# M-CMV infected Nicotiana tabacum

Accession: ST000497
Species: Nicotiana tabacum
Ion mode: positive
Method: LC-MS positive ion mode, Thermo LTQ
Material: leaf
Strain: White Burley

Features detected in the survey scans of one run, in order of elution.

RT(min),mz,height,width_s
0.57,610.4,2.5e4,2
0.57,403.5,2.5e4,3
0.57,238.2,2.5e4,2
0.57,540.3,2.5e4,6
0.57,770.1,2.5e4,5
0.57,748.1,2.5e4,5
0.57,561.1,2.5e4,6
0.57,305.8,2.4e4,3
0.57,684.4,2.4e4,5
0.57,636.3,2.2e4,4
0.57,562.0,2.1e4,7
0.57,196.7,2.1e4,2
0.57,873.0,2.0e4,3
0.57,771.4,1.9e4,4
0.57,926.9,1.9e4,4
0.57,542.1,1.8e4,5
0.57,774.4,1.7e4,5
0.57,635.5,1.6e4,3
0.57,730.5,1.6e4,4
0.57,370.7,1.5e4,3
0.57,741.4,1.4e4,2
0.57,262.2,7.2e4,2
0.57,249.7,6.9e4,5
0.57,443.1,6.4e4,3
0.57,493.9,5.6e4,2
0.57,667.0,5.0e4,4
0.57,719.1,5.0e4,2
0.57,363.6,4.8e4,3
0.57,460.2,4.3e4,5
0.57,897.8,3.9e4,2
0.57,544.5,3.8e4,3
0.57,558.3,3.6e4,4
0.57,699.5,3.5e4,2
0.57,444.9,3.4e4,6
0.57,512.0,3.1e4,2
0.57,425.8,3.1e4,3
0.57,438.4,2.9e4,5
0.57,625.3,2.9e4,3
0.57,514.0,2.8e4,4
0.57,798.1,2.7e4,4
